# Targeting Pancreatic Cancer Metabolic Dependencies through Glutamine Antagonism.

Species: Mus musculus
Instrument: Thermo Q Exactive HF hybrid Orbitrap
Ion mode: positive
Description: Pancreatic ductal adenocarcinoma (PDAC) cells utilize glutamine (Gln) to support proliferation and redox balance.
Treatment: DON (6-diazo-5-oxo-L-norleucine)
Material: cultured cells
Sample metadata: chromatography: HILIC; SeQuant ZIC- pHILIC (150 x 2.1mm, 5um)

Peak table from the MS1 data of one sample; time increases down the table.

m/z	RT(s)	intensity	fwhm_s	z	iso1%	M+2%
78.012	202	1.0e5	12	-	-	-
186.112	202	7.4e4	29	-	-	-
740.556	202	6.1e4	72	-	-	-
644.580	202	5.1e4	33	-	-	-
380.173	202	4.7e4	14	-	-	-
584.524	202	4.2e4	25	-	-	-
170.117	202	4.0e4	30	-	-	-
187.144	202	3.9e4	11	-	-	-
583.528	202	3.7e4	38	-	-	-
113.107	202	3.3e4	15	-	-	-
212.152	204	1.4e5	15	-	-	-
227.175	204	8.7e4	24	-	-	-
228.123	204	5.9e4	26	-	-	-
419.315	204	5.7e4	68	-	-	-
675.541	204	4.0e4	7	-	-	-
487.758	204	3.6e4	17	-	-	-
121.893	205	1.9e5	27	-	-	-
121.916	205	1.8e5	17	-	-	-
78.001	205	1.6e5	12	-	-	-
121.873	205	1.2e5	17	-	-	-
78.035	205	8.0e4	11	-	-	-
121.850	205	6.2e4	23	-	-	-
403.939	205	5.9e4	19	-	-	-
824.650	205	5.5e4	98	-	-	-
647.615	205	4.8e4	13	-	-	-
78.016	205	4.3e4	41	-	-	-
132.102	205	4.2e4	14	-	-	-
190.065	205	4.1e4	33	-	-	-
151.061	205	4.1e4	29	-	-	-
165.112	205	3.7e4	7	-	-	-
88.076	206	1.1e5	106	-	-	-
673.615	206	7.3e4	53	-	-	-
186.058	206	7.2e4	16	-	-	-
340.292	206	4.6e4	27	-	-	-
212.206	206	4.3e4	51	-	-	-
383.987	206	4.1e4	25	-	-	-
285.242	206	4.0e4	34	-	-	-
701.528	206	3.7e4	7	-	-	-
157.170	208	1.3e5	43	-	-	-
267.144	208	9.2e4	30	-	-	-
